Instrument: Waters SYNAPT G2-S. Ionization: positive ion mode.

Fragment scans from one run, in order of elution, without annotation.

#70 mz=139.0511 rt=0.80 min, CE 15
121.0426 (20), 122.0440 (24), 125.1077 (28), 125.1239 (24), 136.0134 (25), 139.0517 (100)

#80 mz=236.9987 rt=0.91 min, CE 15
103.0135 (22), 110.0956 (15), 110.1295 (15), 116.9445 (15), 121.0638 (15), 124.0855 (61), 130.0690 (27), 132.0435 (23), 133.1579 (17), 134.0629 (16), 135.0360 (32), 138.0777 (19), 140.1461 (20), 148.1531 (23), 149.0589 (28), 150.0562 (30), 152.1240 (34), 153.0750 (27), 156.9004 (17), 158.8833 (17), 160.0728 (23), 170.0918 (18), 171.0928 (100), 175.0428 (27), 175.0606 (17), 176.1420 (24), 181.0678 (27), 187.0785 (49), 191.1049 (20), 195.0782 (21), 196.0942 (58), 204.7796 (29), 213.1673 (24), 220.9020 (27), 221.0678 (16), 233.1328 (28)

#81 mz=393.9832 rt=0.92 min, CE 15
101.9751 (50), 110.0345 (17), 110.9780 (24), 111.9631 (13), 115.0112 (14), 116.9293 (17), 117.0343 (24), 129.9724 (15), 131.9499 (66), 136.9699 (11), 145.0644 (24), 145.9657 (16), 146.9687 (21), 155.1577 (12), 155.9501 (63), 158.9787 (21), 170.9444 (14), 171.0750 (28), 173.9623 (93), 179.0184 (17), 185.9688 (20), 200.0272 (15), 201.0580 (19), 201.9558 (100), 227.9346 (11), 233.9795 (12), 241.0731 (11), 267.0433 (10), 273.0313 (20), 277.0177 (15), 281.9220 (13), 302.1004 (20), 307.1194 (14), 317.8015 (21), 328.7421 (11), 358.9871 (32)

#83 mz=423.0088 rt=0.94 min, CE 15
106.9833 (9), 118.9237 (10), 124.9920 (100), 125.0304 (6), 125.9941 (9), 128.9850 (7), 140.9876 (8), 143.0002 (10), 144.9563 (7), 145.0194 (7), 146.9620 (12), 150.9711 (13), 152.0357 (6), 152.9501 (12), 158.0623 (10), 158.9315 (7), 161.9395 (11), 168.1865 (8), 168.9823 (11), 169.0454 (8), 170.9631 (8), 178.0020 (7), 180.8948 (12), 186.9968 (6), 190.9865 (11), 209.0576 (15), 230.9854 (10), 233.8993 (6), 238.0522 (7), 239.9954 (7), 252.0023 (6), 255.0224 (7), 277.0844 (6), 277.0917 (6), 292.0303 (7), 328.9613 (6)

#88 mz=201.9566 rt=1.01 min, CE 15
104.0511 (72), 105.0028 (41), 105.0521 (32), 107.0529 (31), 117.0570 (32), 120.9551 (25), 121.9933 (16), 129.0792 (32), 130.0650 (100), 132.0846 (18), 137.9857 (29), 140.1105 (15), 142.0266 (37), 156.0830 (25), 157.0907 (17), 159.0577 (16), 160.0412 (36), 160.1330 (39), 168.1015 (16), 175.1296 (40)

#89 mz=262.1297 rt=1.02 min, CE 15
103.0417 (55), 104.0514 (62), 114.0662 (69), 115.1007 (69), 115.9650 (45), 118.9221 (38), 119.0516 (36), 126.0364 (42), 126.0898 (64), 127.9587 (42), 128.0276 (33), 131.9485 (82), 133.9477 (53), 134.0703 (49), 136.1765 (38), 144.0628 (67), 145.0908 (64), 149.0573 (44), 152.8992 (42), 162.1115 (33), 169.0799 (33), 171.0111 (71), 175.0496 (36), 183.1089 (67), 183.9379 (42), 187.0515 (40), 206.9844 (58), 210.8960 (100), 215.1443 (49), 222.0838 (47), 237.0893 (47), 245.0082 (69), 247.1099 (47), 252.1773 (40), 255.1185 (67), 257.3171 (40)

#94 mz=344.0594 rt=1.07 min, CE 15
123.9834 (13), 124.9928 (17), 136.9299 (17), 152.0352 (58), 155.0207 (12), 156.0311 (14), 157.9834 (10), 163.0060 (10), 171.9368 (16), 171.9507 (14), 178.8897 (15), 179.0650 (14), 180.9270 (10), 182.0664 (14), 183.9129 (18), 192.9337 (10), 196.9169 (11), 197.0364 (13), 197.0544 (18), 199.0355 (13), 202.9099 (25), 209.9229 (12), 215.0182 (100), 216.0210 (25), 220.9460 (13), 221.9443 (9), 230.0780 (13), 240.0494 (10), 280.1137 (21), 284.9690 (14), 304.0175 (13), 306.1567 (16), 316.0593 (11), 323.7922 (11), 326.7560 (13), 344.0599 (37)

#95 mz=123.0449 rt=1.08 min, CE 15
109.0308 (100)

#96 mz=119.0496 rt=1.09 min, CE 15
109.4163 (100)

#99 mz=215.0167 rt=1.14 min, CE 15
101.9408 (14), 108.0815 (10), 116.9321 (11), 118.9205 (70), 119.0851 (15), 136.0772 (10), 136.0817 (20), 136.9314 (100), 141.8885 (12), 146.9028 (22), 158.0791 (19), 159.0030 (12), 159.0726 (12), 161.0226 (12), 169.1321 (14), 172.0445 (35), 177.9234 (13), 202.0286 (21)

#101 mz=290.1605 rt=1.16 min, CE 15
103.0400 (20), 111.0433 (20), 115.9648 (20), 124.9904 (38), 125.0439 (19), 128.0565 (30), 129.0768 (27), 132.0808 (23), 133.8960 (28), 133.9122 (23), 140.9875 (19), 141.9351 (26), 143.0049 (27), 144.0848 (34), 151.0401 (21), 152.9851 (57), 153.9827 (30), 155.0686 (23), 156.9908 (30), 169.9159 (22), 171.8569 (35), 188.8293 (28), 188.8379 (20), 190.8298 (39), 192.8699 (31), 194.9573 (46), 194.9743 (34), 205.1474 (56), 206.9778 (22), 213.8807 (37), 214.8795 (30), 227.0547 (26), 230.8973 (38), 231.0650 (22), 247.0485 (57), 290.1596 (100)

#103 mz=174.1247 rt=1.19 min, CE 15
104.9527 (19), 106.0293 (38), 108.1031 (41), 115.0957 (18), 118.0903 (48), 118.9191 (35), 119.1377 (18), 119.8771 (18), 119.9788 (33), 128.0521 (33), 130.0683 (59), 130.0854 (32), 151.9701 (34), 155.0878 (24), 156.9432 (25), 158.0605 (72), 162.1519 (16), 174.1249 (100)

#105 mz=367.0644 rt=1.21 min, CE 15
102.0017 (23), 110.0720 (51), 118.9212 (58), 130.0645 (61), 144.0190 (34), 144.0798 (45), 155.0760 (37), 156.0665 (33), 156.0778 (29), 158.9037 (27), 160.0745 (100), 170.0620 (56), 170.9413 (25), 174.9650 (22), 174.9925 (36), 176.9657 (29), 180.0814 (29), 184.0785 (53), 187.9554 (23), 192.8817 (22), 192.9797 (27), 193.1008 (33), 193.9653 (26), 196.0084 (33), 198.0931 (38), 202.0862 (34), 206.0460 (29), 222.9959 (26), 229.0967 (62), 249.8766 (27), 249.9892 (44), 288.8223 (28), 289.8437 (24), 310.1814 (20), 314.1199 (22), 349.0852 (45)

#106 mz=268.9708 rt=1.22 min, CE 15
100.1133 (44), 110.0607 (100), 110.0707 (47), 119.0363 (31), 121.0141 (58), 122.0247 (46), 122.0367 (49), 124.9904 (27), 128.9031 (44), 133.0950 (32), 135.0551 (32), 135.0935 (37), 136.0930 (51), 136.1153 (68), 140.0407 (34), 144.8637 (27), 149.0447 (29), 153.9713 (35), 167.9174 (32), 171.9849 (51), 180.0813 (37), 182.0723 (37), 182.9952 (31), 185.8876 (51), 188.8644 (29), 193.0745 (37), 206.8226 (34), 216.8635 (47), 224.0380 (51), 230.8798 (78), 231.9346 (51), 232.9845 (51), 246.8991 (92), 249.8625 (47), 264.8970 (34), 268.9708 (41)

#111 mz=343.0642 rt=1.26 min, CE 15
108.0826 (35), 108.9979 (74), 109.0765 (60), 121.0850 (34), 122.0629 (32), 124.9930 (46), 139.0069 (37), 148.0388 (41), 148.0732 (38), 148.1120 (33), 153.9095 (47), 154.9763 (36), 155.1468 (36), 155.2047 (33), 165.1409 (100), 167.0320 (42), 167.9945 (47), 170.9127 (44), 173.9579 (40), 174.0038 (45), 184.1100 (37), 185.0750 (36), 185.8934 (38), 188.0811 (37), 189.9946 (73), 191.9754 (40), 192.8519 (56), 194.1145 (42), 194.8805 (38), 199.9759 (33), 206.2502 (37), 241.0397 (62), 263.7516 (45), 284.9428 (44), 289.0154 (41), 340.9899 (38)

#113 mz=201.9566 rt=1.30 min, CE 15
102.9437 (20), 109.0299 (17), 121.9571 (24), 130.0649 (100), 131.0761 (48), 132.9996 (46), 133.0163 (25), 138.1310 (22), 144.1026 (23), 147.1042 (32), 150.0539 (20), 156.1129 (34), 157.0766 (32), 161.0025 (33), 163.9533 (25), 163.9722 (22), 163.9842 (38), 168.8975 (20), 185.0780 (37), 195.0321 (28)

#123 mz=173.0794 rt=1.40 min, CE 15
100.9340 (60), 103.0565 (56), 104.0505 (49), 106.0679 (44), 125.0206 (35), 132.0507 (44), 146.0607 (63), 162.9520 (100)

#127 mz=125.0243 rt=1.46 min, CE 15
101.1256 (100), 107.9417 (88), 109.6252 (64), 112.2690 (63), 119.0479 (60)

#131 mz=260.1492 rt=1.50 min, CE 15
111.0823 (6), 113.0601 (6), 114.0663 (100), 115.0671 (12), 115.0748 (6), 127.8656 (7), 132.0426 (8), 132.9019 (7), 132.9060 (8), 133.9123 (6), 135.0901 (6), 136.9305 (7), 137.9436 (6), 144.0009 (7), 144.1022 (21), 145.0667 (6), 146.9776 (7), 148.0423 (34), 152.9033 (12), 153.0478 (8), 154.0375 (7), 162.9728 (10), 164.0010 (8), 166.0903 (6), 172.0431 (12), 173.0680 (7), 174.0223 (11), 175.0750 (9), 180.9827 (6), 187.8355 (7), 198.0471 (8), 200.9147 (8), 201.8595 (7), 211.9258 (8), 214.1221 (17), 226.0706 (7)

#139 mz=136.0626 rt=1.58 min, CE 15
119.0363 (100), 120.0382 (21), 125.0477 (17), 136.0637 (75)

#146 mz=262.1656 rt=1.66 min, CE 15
103.0373 (9), 104.0515 (12), 108.0455 (12), 114.0383 (17), 115.9672 (23), 129.0789 (9), 132.9049 (19), 134.0609 (9), 140.0395 (15), 144.0094 (10), 144.1018 (100), 145.0500 (17), 150.9156 (9), 150.9848 (19), 151.9241 (26), 161.9948 (28), 169.9355 (17), 170.9745 (12), 173.2202 (11), 174.0539 (14), 179.0330 (10), 179.9494 (12), 179.9934 (14), 188.1052 (11), 188.8636 (9), 197.9629 (10), 199.0574 (11), 203.0112 (26), 204.1229 (37), 214.2490 (20), 219.1523 (15), 221.0129 (15), 221.0658 (18), 223.1171 (19), 229.9784 (12), 262.1662 (79)

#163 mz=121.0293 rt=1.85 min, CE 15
102.0458 (9), 103.0564 (19), 106.8746 (6), 112.1013 (7), 113.8913 (7), 121.0281 (100)

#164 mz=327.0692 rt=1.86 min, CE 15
108.0452 (14), 122.0607 (8), 132.0473 (5), 134.0603 (4), 136.0408 (100), 138.0540 (4), 139.0118 (4), 139.0583 (3), 145.0345 (8), 148.0384 (9), 148.0638 (4), 149.0047 (5), 151.0389 (28), 152.0400 (6), 154.0503 (4), 154.0554 (5), 160.9241 (4), 167.0016 (4), 167.0343 (4), 183.0388 (3), 188.0752 (4), 193.9884 (3), 194.0544 (3), 208.0718 (3), 217.1083 (4), 224.8378 (4), 237.1729 (3), 241.0982 (5), 249.9835 (3), 253.8660 (4), 261.0248 (3), 267.9628 (3), 282.1695 (3), 292.1206 (3), 309.1086 (3), 327.0734 (6)

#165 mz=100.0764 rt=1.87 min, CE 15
100.0780 (100)

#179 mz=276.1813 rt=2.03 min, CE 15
103.0573 (22), 110.0702 (24), 114.9417 (19), 119.0514 (66), 120.0821 (100), 121.0268 (37), 123.0689 (26), 123.0809 (29), 123.8312 (24), 132.0575 (28), 134.1059 (19), 135.9676 (27), 136.0566 (26), 137.0610 (95), 144.1052 (22), 145.1808 (21), 147.0168 (35), 153.0231 (48), 154.0324 (35), 155.0233 (26), 160.0926 (19), 161.9732 (24), 167.0008 (19), 173.0509 (40), 175.0403 (28), 179.0017 (19), 180.0040 (23), 186.0426 (19), 190.0177 (36), 190.9441 (26), 198.0228 (46), 201.0479 (80), 208.9571 (37), 214.0800 (40), 217.0210 (72), 276.1826 (27)

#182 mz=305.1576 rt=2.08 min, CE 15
100.0759 (35), 107.0522 (18), 110.9769 (14), 119.0833 (14), 121.9945 (15), 123.0554 (14), 124.0266 (15), 124.0774 (13), 130.0679 (63), 140.0550 (13), 149.9817 (18), 151.9951 (12), 152.0187 (25), 152.0400 (13), 156.0165 (14), 157.0761 (28), 159.0926 (14), 162.1144 (12), 166.0816 (15), 170.1166 (16), 173.0998 (16), 181.0867 (15), 186.0527 (13), 203.0020 (12), 217.0793 (19), 218.9755 (47), 223.0676 (14), 246.1059 (14), 262.9928 (13), 264.1227 (32), 265.0970 (14), 268.0770 (16), 269.0705 (16), 292.1144 (30), 305.1531 (38), 305.1596 (100)

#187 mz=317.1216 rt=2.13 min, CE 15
103.0437 (2), 103.0555 (3), 104.0583 (2), 111.0816 (29), 112.0881 (3), 121.0650 (24), 129.0787 (5), 131.0985 (2), 139.0761 (69), 144.0755 (2), 144.1022 (27), 144.1295 (1), 145.1019 (2), 148.0854 (2), 148.9870 (3), 150.8829 (2), 157.0864 (43), 158.0901 (2), 159.1120 (2), 168.9814 (2), 192.2162 (2), 194.0932 (2), 195.0874 (2), 195.0930 (2), 201.0247 (2), 205.9978 (3), 206.0857 (6), 213.1143 (3), 219.0125 (2), 226.7411 (2), 234.0148 (2), 241.1075 (15), 242.1256 (2), 302.1854 (2), 304.2394 (2), 317.1222 (100)

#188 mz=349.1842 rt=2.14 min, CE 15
120.0816 (1), 253.1195 (1), 349.1839 (100)

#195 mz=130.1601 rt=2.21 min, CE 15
102.0482 (63), 103.0541 (47), 105.0717 (53), 116.0651 (57), 128.0495 (100), 130.1580 (67)

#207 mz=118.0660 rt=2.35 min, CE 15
118.0660 (100)

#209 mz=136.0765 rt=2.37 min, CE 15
107.0512 (100)

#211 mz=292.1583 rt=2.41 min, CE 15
103.0578 (39), 105.0545 (60), 119.9668 (24), 120.0813 (29), 121.1014 (22), 126.0213 (22), 129.0800 (24), 136.0384 (28), 137.0612 (30), 144.1018 (23), 147.0130 (27), 148.9880 (21), 148.9982 (20), 150.9705 (23), 157.0127 (21), 160.1143 (49), 162.0260 (33), 167.0423 (31), 167.8241 (30), 169.1674 (20), 174.8552 (25), 176.0182 (24), 176.8194 (20), 176.9622 (43), 188.1683 (22), 194.9757 (38), 199.1128 (29), 203.1109 (26), 208.9897 (34), 231.8607 (40), 244.0724 (28), 252.2954 (22), 257.1827 (22), 270.2747 (27), 278.1370 (21), 292.1571 (100)

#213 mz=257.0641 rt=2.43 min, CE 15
107.0535 (6), 114.0151 (5), 119.0487 (9), 124.0112 (10), 124.9948 (6), 126.9700 (5), 130.0671 (38), 133.1308 (5), 136.9270 (7), 136.9350 (4), 139.9814 (11), 144.0806 (6), 148.9685 (13), 151.0349 (5), 151.0725 (5), 154.0652 (6), 155.0336 (5), 163.0423 (6), 168.0711 (6), 168.0810 (6), 173.9792 (5), 176.9630 (100), 178.9995 (8), 182.9761 (6), 188.9846 (5), 192.7924 (5), 193.1212 (10), 194.9683 (8), 194.9751 (24), 198.9940 (5), 201.0202 (6), 211.0375 (5), 217.1922 (5), 243.1203 (5), 246.0002 (4), 257.0652 (8)

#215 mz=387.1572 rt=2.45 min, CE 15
105.0706 (100), 109.1030 (54), 121.0648 (65), 122.9996 (39), 124.0078 (39), 124.9953 (69), 128.0720 (48), 129.0571 (48), 130.0646 (65), 141.0682 (36), 152.9857 (45), 175.0433 (58), 179.0360 (38), 186.0876 (44), 187.0064 (62), 193.0701 (39), 196.1152 (38), 210.1113 (87), 212.1009 (44), 222.1337 (38), 226.0477 (45), 227.0479 (53), 237.0239 (39), 245.0803 (40), 257.1176 (58), 261.0028 (53), 271.0432 (43), 279.7959 (39), 281.0574 (89), 293.9952 (56), 294.8746 (43), 295.0361 (40), 331.0887 (36), 333.1523 (52), 345.0548 (69), 347.0845 (40)

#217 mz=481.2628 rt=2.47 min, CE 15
481.2628 (100)

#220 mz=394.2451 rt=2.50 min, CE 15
107.0511 (65), 110.0707 (46), 117.0572 (54), 133.9833 (51), 135.1178 (51), 142.0793 (71), 143.0868 (60), 146.9930 (46), 154.9809 (44), 155.9519 (51), 164.0025 (57), 165.0209 (78), 168.9669 (48), 170.0752 (62), 170.9428 (65), 188.0185 (70), 191.0362 (46), 195.9398 (59), 204.0397 (62), 208.2229 (48), 215.1313 (65), 216.1253 (52), 217.0224 (46), 218.1562 (48), 220.0042 (63), 220.1081 (70), 221.0520 (77), 221.0778 (100), 251.0975 (78), 254.0707 (84), 268.7914 (49), 275.0915 (44), 334.3697 (51), 335.8058 (48), 377.0288 (60), 386.0770 (46)

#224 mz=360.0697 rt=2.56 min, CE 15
110.9777 (38), 111.0923 (56), 112.0076 (36), 116.0509 (62), 125.0416 (37), 126.9699 (46), 130.0644 (36), 131.9839 (41), 133.9803 (52), 138.9700 (51), 139.9961 (41), 144.0160 (100), 144.0297 (46), 144.0450 (67), 147.0810 (44), 148.0268 (57), 156.8904 (52), 157.1057 (48), 160.9914 (72), 162.0141 (43), 165.9788 (64), 172.9888 (46), 177.1256 (48), 181.0535 (36), 198.1136 (44), 205.0185 (79), 205.9903 (49), 220.1750 (36), 220.9251 (38), 227.0707 (43), 231.1165 (36), 244.0888 (39), 278.0059 (38), 299.1419 (82), 303.0253 (98), 304.0802 (36)

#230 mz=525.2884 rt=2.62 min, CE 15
525.2886 (100)

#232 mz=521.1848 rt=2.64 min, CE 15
114.9409 (2), 125.9978 (3), 126.9708 (2), 177.1141 (8), 201.0531 (3), 206.9146 (3), 224.1317 (2), 230.0280 (2), 240.0334 (2), 255.0873 (4), 259.1018 (3), 263.0685 (2), 268.0639 (3), 269.2576 (3), 277.1407 (3), 293.2904 (3), 304.9535 (3), 321.0145 (3), 345.1507 (100), 345.8441 (3), 346.1548 (15), 347.1132 (2), 347.1574 (13), 348.0892 (3), 401.0452 (3), 404.4165 (3), 405.9182 (3), 409.1610 (3), 417.2911 (3), 450.1292 (2), 458.3529 (5), 497.4743 (3), 500.8460 (2), 510.7740 (2), 514.9482 (4), 521.1812 (19)

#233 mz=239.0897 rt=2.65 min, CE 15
109.9657 (28), 110.1394 (20), 114.9327 (16), 119.0875 (32), 120.0851 (22), 123.0566 (22), 127.0549 (16), 128.0589 (52), 128.0630 (25), 129.0718 (82), 131.0850 (34), 132.0347 (30), 135.9140 (27), 140.8985 (21), 142.0418 (47), 150.1041 (30), 151.0807 (83), 154.0715 (30), 156.8894 (28), 164.1086 (28), 165.0549 (27), 165.0717 (18), 165.0999 (38), 166.0645 (30), 167.0728 (52), 168.0828 (100), 171.0670 (22), 180.1008 (17), 184.0743 (46), 184.1322 (31), 185.0825 (24), 191.0090 (22), 196.0741 (24), 196.1383 (19), 210.1024 (32), 212.0704 (54)
